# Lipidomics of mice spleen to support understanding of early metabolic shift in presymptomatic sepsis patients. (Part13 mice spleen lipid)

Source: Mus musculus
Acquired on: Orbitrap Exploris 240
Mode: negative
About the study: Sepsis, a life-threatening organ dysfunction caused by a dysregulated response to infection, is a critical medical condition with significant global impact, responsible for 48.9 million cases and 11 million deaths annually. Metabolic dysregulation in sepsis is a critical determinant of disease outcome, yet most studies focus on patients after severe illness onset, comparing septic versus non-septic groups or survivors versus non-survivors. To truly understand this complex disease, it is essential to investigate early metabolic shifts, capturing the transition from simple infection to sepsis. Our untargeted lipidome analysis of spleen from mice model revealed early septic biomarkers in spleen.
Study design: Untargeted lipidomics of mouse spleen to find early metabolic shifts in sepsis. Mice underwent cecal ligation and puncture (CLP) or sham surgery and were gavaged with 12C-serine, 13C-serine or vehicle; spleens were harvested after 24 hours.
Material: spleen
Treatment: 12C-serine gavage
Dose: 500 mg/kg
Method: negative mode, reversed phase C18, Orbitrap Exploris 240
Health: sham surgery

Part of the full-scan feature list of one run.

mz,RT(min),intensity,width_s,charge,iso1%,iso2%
555.969,1.09,1.2e5,4,-,-,-
319.228,1.10,5.3e5,4,1,23,-
568.266,1.10,1.4e5,3,-,-,-
630.235,1.10,1.3e5,3,-,-,-
398.072,1.11,1.5e5,3,-,-,-
476.278,1.12,2.4e5,4,1,30,-
526.294,1.13,2.4e5,3,1,37,-
533.058,1.13,1.6e5,11,1,45,-
215.868,1.15,2.5e5,19,-,-,-
217.866,1.15,1.7e5,21,-,-,-
261.892,1.16,1.2e5,28,-,-,-
609.038,1.16,1.2e5,3,1,43,36
223.839,1.16,1.1e5,18,-,-,-
590.346,1.18,2.6e5,4,1,28,-
219.845,1.19,6.4e5,20,-,-,-
554.288,1.19,2.2e5,3,1,44,-
229.920,1.20,1.2e5,19,-,-,-
221.842,1.22,4.0e5,19,-,-,-
205.840,1.22,3.3e5,18,-,-,-
209.834,1.23,1.3e5,17,-,-,-
549.054,1.24,3.3e5,3,1,47,26
567.981,1.25,1.5e5,4,1,40,42
530.981,1.25,1.1e5,5,1,53,36
518.004,1.26,8.4e5,4,1,41,-
283.031,1.26,5.2e5,4,-,-,-
501.941,1.26,2.4e5,4,1,25,10
557.956,1.26,1.5e5,4,1,43,61
505.980,1.26,1.3e5,4,1,44,-
520.953,1.26,1.1e5,4,1,27,55
371.066,1.26,1.1e5,5,1,28,-
207.837,1.27,3.3e5,18,-,-,-
489.278,1.27,1.1e5,3,-,-,-
473.282,1.30,5.2e5,5,1,31,5
616.361,1.31,1.9e5,4,1,31,-
489.259,1.33,1.8e5,4,1,42,-
255.233,1.33,1.0e5,4,-,-,-
256.955,1.34,7.8e5,35,-,-,-
562.012,1.34,5.8e5,3,1,34,25
436.060,1.34,5.3e5,3,1,24,39
426.031,1.34,5.3e5,4,1,30,71
589.956,1.34,5.3e5,3,1,36,22
493.242,1.34,3.1e5,33,1,34,-
499.072,1.34,2.5e5,3,1,45,65
597.989,1.34,2.1e5,3,1,53,35
463.095,1.34,1.8e5,3,-,-,-
207.976,1.34,1.8e5,35,-,-,-
592.021,1.34,1.4e5,3,-,-,-
346.018,1.34,1.4e5,62,-,-,-
228.960,1.34,1.3e5,30,-,-,-
828.114,1.34,1.1e5,3,1,62,58
373.045,1.35,7.1e5,3,1,30,-
563.069,1.35,6.6e5,4,1,36,29
587.960,1.35,4.7e5,4,1,45,-
579.064,1.35,3.5e5,3,1,51,35
221.025,1.35,3.4e5,66,-,-,-
581.996,1.35,3.4e5,4,1,45,-
608.318,1.35,3.2e5,5,1,48,-
670.288,1.35,2.9e5,4,1,35,-
298.047,1.35,2.8e5,7,-,-,-
571.970,1.35,2.5e5,5,1,40,69
519.997,1.35,2.1e5,10,1,40,-
480.309,1.35,2.0e5,5,1,29,-
299.044,1.35,1.6e5,7,-,-,-
544.997,1.35,1.6e5,5,1,49,32
446.088,1.35,1.5e5,3,-,-,-
738.275,1.35,1.5e5,5,1,33,-
534.968,1.35,1.3e5,5,1,33,50
593.023,1.35,1.3e5,3,-,-,-
742.182,1.35,1.2e5,3,-,-,-
806.262,1.35,1.1e5,3,-,-,-
592.292,1.35,1.1e5,3,-,-,-
515.956,1.36,3.0e5,7,1,28,15
528.309,1.37,4.8e5,5,1,32,20
549.017,1.37,2.1e5,5,1,49,-
563.033,1.38,7.5e5,3,1,40,26
581.958,1.38,4.6e5,5,1,50,64
591.984,1.38,2.1e5,3,1,47,-
571.929,1.38,1.8e5,3,-,-,-
573.926,1.38,1.7e5,3,-,-,-
567.942,1.38,1.3e5,3,1,46,56
493.133,1.38,1.3e5,5,-,-,-
225.008,1.39,1.2e5,5,-,-,-
902.132,1.41,2.0e5,3,1,76,-
447.064,1.41,2.0e5,5,1,44,-
665.995,1.41,1.4e5,5,-,-,-
551.087,1.42,4.2e5,4,1,39,-
549.090,1.42,3.8e5,5,1,43,-
593.097,1.42,3.0e5,5,1,50,41
629.988,1.42,2.3e5,5,1,36,36
605.043,1.42,2.0e5,5,-,-,-
641.378,1.42,1.8e5,4,-,-,-
703.348,1.42,1.5e5,5,-,-,-
650.046,1.42,1.5e5,3,-,-,-
623.029,1.42,1.4e5,5,-,-,-
675.026,1.42,1.3e5,4,-,-,-
882.278,1.42,1.1e5,5,-,-,-
622.013,1.42,1.1e5,5,-,-,-
507.121,1.42,1.0e5,5,-,-,-
594.014,1.43,7.0e5,5,1,41,-
621.092,1.43,6.6e5,5,1,49,24
623.954,1.43,6.5e5,5,1,38,64
203.087,1.43,6.1e5,5,-,-,-
627.067,1.43,5.6e5,5,1,51,40
656.020,1.43,5.3e5,5,1,67,46
608.988,1.43,5.3e5,7,1,48,70
240.059,1.43,4.9e5,3,-,-,-
645.073,1.43,4.7e5,5,1,51,36
583.985,1.43,4.6e5,5,1,48,-
463.095,1.43,4.6e5,3,1,44,-
224.027,1.43,4.5e5,4,-,-,-
497.093,1.43,4.2e5,4,1,33,48
225.025,1.43,3.6e5,3,-,-,-
241.057,1.43,3.2e5,3,-,-,-
509.100,1.43,2.7e5,2,-,-,-
620.093,1.43,2.6e5,4,-,-,-
622.958,1.43,2.6e5,6,-,-,-
975.156,1.43,2.4e5,3,-,-,-
544.038,1.43,2.3e5,3,-,-,-
974.155,1.43,2.3e5,3,-,-,-
203.074,1.43,2.2e5,5,-,-,-
640.017,1.43,2.0e5,5,1,42,73
201.071,1.43,2.0e5,4,-,-,-
572.384,1.43,1.8e5,5,-,-,-
674.026,1.43,1.8e5,5,-,-,-
487.113,1.43,1.6e5,3,-,-,-
551.014,1.43,1.3e5,3,-,-,-
1022.156,1.43,1.2e5,4,-,-,-
500.091,1.43,1.1e5,3,-,-,-
556.304,1.44,5.9e5,4,1,32,-
619.016,1.44,4.9e5,5,1,50,24
604.043,1.44,2.5e5,5,-,-,-
624.028,1.44,1.1e5,4,-,-,-
663.996,1.45,2.2e5,6,1,47,-
688.039,1.45,1.3e5,5,-,-,-
621.957,1.46,5.0e5,6,-,-,-
485.338,1.48,6.5e5,4,1,22,-
478.294,1.49,4.3e5,4,1,32,-
677.981,1.49,2.6e5,3,-,-,-
299.002,1.50,2.9e5,32,1,10,-
239.949,1.50,1.2e5,52,-,-,-
485.086,1.50,1.2e5,3,1,27,71
563.033,1.51,7.4e5,5,1,41,28
591.987,1.51,3.3e5,3,1,45,35
466.074,1.51,2.6e5,4,1,29,-
417.207,1.51,2.4e5,4,1,17,-
447.064,1.51,2.3e5,3,1,37,-
225.008,1.51,2.1e5,3,-,-,-
430.096,1.51,1.9e5,3,-,-,-
436.132,1.51,1.5e5,3,-,-,-
592.362,1.51,1.4e5,5,1,33,-
489.209,1.51,1.1e5,3,-,-,-
449.109,1.51,1.1e5,3,-,-,-
252.997,1.51,1.0e5,32,-,-,-
581.957,1.53,5.6e5,5,1,45,57
571.929,1.54,1.6e5,5,1,42,88
609.059,1.54,1.4e5,3,-,-,-
637.053,1.54,1.1e5,3,1,48,-
627.981,1.55,1.2e5,3,1,45,63
663.958,1.57,1.1e5,5,1,49,98
655.062,1.58,2.6e5,4,1,60,40
673.987,1.58,1.4e5,3,1,59,65
436.283,1.62,6.6e5,5,1,24,-
257.819,1.63,1.8e5,54,-,-,-
219.175,1.65,3.1e5,5,1,18,-
552.367,1.66,1.2e5,5,1,28,-
683.057,1.68,3.5e5,4,1,52,38
567.088,1.68,2.0e5,4,1,53,30
691.952,1.68,1.8e5,4,1,49,98
701.982,1.68,1.1e5,4,1,53,65
462.299,1.69,2.6e5,5,1,27,-
637.053,1.72,1.1e5,6,1,49,33
207.837,1.75,4.2e5,31,-,-,-
209.834,1.75,1.4e5,31,-,-,-
215.868,1.77,2.8e5,32,-,-,-
596.010,1.78,3.4e5,10,1,42,56
341.049,1.78,3.0e5,33,-,-,-
229.874,1.78,1.4e5,33,-,-,-
606.038,1.78,1.4e5,9,1,47,31
261.892,1.78,1.2e5,31,-,-,-
210.950,1.80,8.7e5,69,-,-,-
219.845,1.80,7.0e5,32,-,-,-
205.840,1.80,3.8e5,31,-,-,-
229.920,1.80,1.4e5,31,-,-,-
225.897,1.80,1.3e5,32,-,-,-
531.952,1.80,1.3e5,4,1,46,62
502.027,1.81,8.0e5,4,1,35,19
445.078,1.81,4.4e5,4,1,31,-
541.980,1.81,2.4e5,4,1,43,60
440.027,1.81,2.4e5,3,1,41,20
506.050,1.81,1.9e5,4,1,33,42
255.822,1.81,1.9e5,32,-,-,-
485.964,1.81,1.7e5,5,1,28,-
516.079,1.81,1.6e5,4,-,-,-
552.009,1.81,1.5e5,4,1,25,20
523.056,1.81,1.5e5,3,1,36,25
440.119,1.81,1.4e5,4,1,22,63
471.940,1.81,1.3e5,4,1,31,106
517.080,1.81,1.2e5,3,1,37,-
487.126,1.81,1.2e5,4,1,30,-
221.842,1.82,4.6e5,31,-,-,-
563.069,1.82,3.4e5,5,1,45,30
581.994,1.82,2.2e5,5,1,41,72
626.002,1.82,2.2e5,5,-,-,-
627.003,1.82,1.7e5,5,-,-,-
573.962,1.82,1.2e5,3,1,38,-
303.939,1.82,1.1e5,30,-,-,-
607.077,1.83,3.1e5,5,1,48,32
627.999,1.83,1.8e5,5,1,46,19
636.031,1.83,1.1e5,8,1,46,34
217.866,1.85,1.9e5,33,-,-,-
655.976,1.89,1.5e5,5,-,-,-
657.974,1.89,1.0e5,4,1,49,-
204.974,1.90,1.7e5,28,-,-,-
502.137,1.90,1.3e5,31,-,-,-
637.088,1.90,1.0e5,4,1,40,36
636.349,1.92,1.7e5,5,1,29,-
698.319,1.92,1.5e5,5,1,38,-
492.109,1.93,9.9e4,31,-,-,-
223.839,1.95,1.0e5,31,-,-,-
577.084,1.96,5.5e5,6,1,44,35
596.009,1.96,3.2e5,7,1,47,66
637.052,1.96,2.1e5,5,1,48,-
585.981,1.97,2.3e5,7,-,-,-
587.978,1.97,1.8e5,5,1,48,-
695.976,2.00,8.1e5,5,1,67,-
683.005,2.00,7.2e5,6,1,52,76
695.109,2.00,6.2e5,4,-,-,-
658.004,2.00,4.2e5,6,1,55,-
203.074,2.00,2.7e5,5,-,-,-
371.066,2.00,2.6e5,5,1,38,-
738.015,2.00,2.5e5,5,1,53,77
615.119,2.00,2.2e5,4,-,-,-
701.969,2.00,1.8e5,5,-,-,-
714.034,2.00,1.6e5,6,1,61,-
697.110,2.00,1.6e5,5,-,-,-
594.377,2.00,1.4e5,6,-,-,-
227.492,2.00,1.3e5,5,-,-,-
365.884,2.00,1.3e5,58,-,-,-
456.861,2.00,1.1e5,6,-,-,-
203.087,2.01,7.6e5,5,-,-,-
701.085,2.01,6.8e5,5,1,61,52
730.039,2.01,4.7e5,6,1,63,43
625.104,2.01,4.7e5,5,1,46,28
719.091,2.01,4.5e5,6,1,55,39
664.060,2.01,3.9e5,3,-,-,-
1123.192,2.01,2.6e5,4,-,-,-
694.034,2.01,2.2e5,6,-,-,-
694.111,2.01,2.0e5,5,-,-,-
1183.171,2.01,1.9e5,3,1,109,98
201.071,2.01,1.6e5,6,-,-,-
697.048,2.01,1.4e5,6,-,-,-
294.885,2.01,1.4e5,48,-,-,-
762.058,2.01,1.4e5,7,-,-,-
618.057,2.01,1.4e5,5,-,-,-
718.981,2.01,1.3e5,5,1,74,-
681.023,2.01,1.1e5,5,-,-,-
297.047,2.02,8.7e5,4,1,28,-
225.025,2.02,6.8e5,5,-,-,-
607.137,2.02,5.2e5,4,1,45,28
561.131,2.02,4.2e5,4,-,-,-
623.109,2.02,3.9e5,5,1,44,-
678.062,2.02,3.4e5,5,1,46,-
562.132,2.02,3.0e5,3,-,-,-
563.129,2.02,2.5e5,3,-,-,-
724.007,2.02,2.5e5,5,1,43,-
1122.192,2.02,2.0e5,4,-,-,-
666.060,2.02,1.8e5,4,-,-,-
638.833,2.02,1.8e5,6,-,-,-
1159.170,2.02,1.7e5,3,-,-,-
704.006,2.02,1.6e5,5,1,70,92
625.031,2.02,1.5e5,4,-,-,-
749.045,2.02,1.5e5,6,-,-,-
635.059,2.02,1.4e5,3,-,-,-
666.118,2.02,1.2e5,5,-,-,-
255.770,2.02,1.1e5,9,-,-,-
686.041,2.02,1.1e5,5,-,-,-
668.033,2.03,5.3e5,6,1,54,-
667.115,2.03,3.3e5,6,1,56,48
696.110,2.03,2.6e5,5,-,-,-
748.044,2.03,1.9e5,6,-,-,-
665.155,2.03,1.1e5,5,-,-,-
312.172,2.03,1.0e5,3,-,-,-
327.233,2.04,3.4e5,4,-,-,-
693.034,2.04,3.0e5,6,-,-,-
695.031,2.04,1.8e5,6,-,-,-
889.369,2.05,4.5e5,3,1,55,-
764.055,2.05,1.3e5,5,-,-,-
474.192,2.06,3.0e5,3,-,-,-
445.239,2.06,2.9e5,3,-,-,-
523.062,2.06,1.8e5,3,-,-,-
466.160,2.06,1.3e5,3,-,-,-
464.163,2.07,4.6e5,4,-,-,-
417.244,2.07,1.2e5,3,-,-,-
702.000,2.07,1.0e5,4,1,62,-
229.874,2.09,1.2e5,7,-,-,-
207.837,2.10,3.4e5,5,-,-,-
341.049,2.10,2.9e5,5,1,12,-
577.084,2.10,2.6e5,4,1,46,28
299.002,2.10,2.4e5,7,-,-,-
255.822,2.10,1.5e5,5,-,-,-
261.892,2.10,1.1e5,5,-,-,-
204.974,2.10,1.1e5,4,-,-,-
637.052,2.10,1.0e5,3,-,-,-
585.981,2.10,1.0e5,3,1,47,92
209.834,2.10,9.9e4,5,-,-,-
219.845,2.12,6.0e5,5,-,-,-
221.842,2.12,4.0e5,5,-,-,-
205.840,2.12,3.2e5,5,-,-,-
215.868,2.12,2.4e5,6,-,-,-
596.009,2.12,1.6e5,3,1,49,59
257.819,2.12,1.4e5,5,-,-,-
229.921,2.12,1.1e5,5,-,-,-
502.138,2.13,1.5e5,6,-,-,-
494.105,2.14,6.3e5,3,1,25,10
458.127,2.14,3.7e5,3,1,30,-
671.099,2.14,3.0e5,3,1,57,44
523.061,2.14,2.5e5,5,1,42,24
452.139,2.14,2.4e5,3,-,-,-
513.117,2.14,2.4e5,2,-,-,-
477.141,2.14,2.1e5,3,1,24,33
488.116,2.14,1.4e5,2,-,-,-
515.114,2.14,1.2e5,2,-,-,-
595.101,2.15,4.0e5,4,1,56,32
804.398,2.15,2.0e5,6,-,-,-
373.045,2.15,1.1e5,8,-,-,-
446.242,2.16,7.7e5,7,1,20,-
417.244,2.16,5.6e5,7,-,-,-
371.066,2.16,5.6e5,7,1,28,17
474.192,2.16,4.8e5,6,1,27,-
495.221,2.16,3.1e5,8,1,28,-
248.900,2.16,2.3e5,8,-,-,-
513.226,2.16,1.7e5,7,-,-,-
575.197,2.16,1.5e5,6,1,36,-
310.870,2.16,1.4e5,9,-,-,-
353.200,2.16,1.3e5,5,-,-,-
377.272,2.16,1.2e5,8,-,-,-
803.507,2.16,1.1e5,5,-,-,-
339.200,2.17,8.2e5,5,1,23,-
297.153,2.17,7.0e5,5,1,14,-
507.121,2.17,5.5e5,8,1,35,27
265.148,2.17,4.9e5,5,1,13,-
277.184,2.17,4.5e5,5,1,19,-
735.520,2.17,4.4e5,3,1,43,-
604.150,2.17,4.3e5,5,1,31,-
429.195,2.17,4.0e5,5,1,38,-
365.246,2.17,3.7e5,3,-,-,-
291.200,2.17,3.5e5,5,-,-,-
570.846,2.17,2.9e5,8,-,-,-
293.179,2.17,2.4e5,5,1,18,-
309.174,2.17,2.2e5,5,1,12,-
508.876,2.17,2.1e5,6,-,-,-
305.215,2.17,1.8e5,5,-,-,-
740.124,2.17,1.7e5,5,1,35,-
367.243,2.17,1.6e5,3,-,-,-
802.094,2.17,1.5e5,5,1,32,-
734.107,2.17,1.5e5,7,1,46,-
643.184,2.17,1.3e5,5,-,-,-
751.514,2.17,1.3e5,4,-,-,-
997.808,2.17,1.2e5,3,1,63,-
1011.408,2.17,1.2e5,4,-,-,-
725.492,2.17,1.2e5,4,1,53,-
724.459,2.17,1.1e5,3,-,-,-
632.816,2.17,1.1e5,9,-,-,-
785.426,2.17,1.1e5,3,-,-,-
949.436,2.17,1.0e5,3,1,48,-
752.510,2.18,5.6e5,4,1,43,15
672.137,2.18,3.7e5,6,1,27,8
683.504,2.18,3.1e5,5,1,50,-
502.859,2.18,2.5e5,16,-,-,-
320.886,2.18,2.1e5,7,-,-,-
1358.053,2.18,1.7e5,3,1,54,-
787.427,2.18,1.4e5,3,-,-,-
375.275,2.18,1.4e5,5,-,-,-
943.421,2.18,1.1e5,3,1,44,-
870.082,2.18,1.1e5,5,-,-,-
542.179,2.19,2.1e5,7,1,28,-
429.266,2.20,3.0e5,7,-,-,-
464.163,2.21,8.5e5,8,1,27,25
801.400,2.21,3.0e5,6,1,62,105
805.395,2.21,2.3e5,6,1,59,-
418.247,2.21,1.6e5,7,-,-,-
477.140,2.22,2.2e5,5,1,33,51
465.207,2.22,1.8e5,3,-,-,-
525.078,2.22,1.4e5,3,1,28,-
557.059,2.24,7.9e5,3,1,46,73
299.026,2.24,7.8e5,4,-,-,-
303.233,2.24,6.8e5,3,1,23,-
494.105,2.24,6.6e5,5,1,25,13
458.127,2.24,4.3e5,5,1,25,-
452.139,2.24,2.8e5,4,1,21,-
584.078,2.24,2.2e5,3,1,54,-
300.026,2.24,1.5e5,4,-,-,-
515.114,2.24,1.4e5,4,-,-,-
239.949,2.24,1.3e5,8,-,-,-
301.023,2.24,1.1e5,3,-,-,-
635.075,2.25,7.8e5,3,1,46,28
666.006,2.25,2.3e5,3,1,48,32
464.074,2.25,2.2e5,3,1,29,79
513.117,2.25,2.1e5,4,-,-,-
517.240,2.25,1.8e5,5,1,28,-
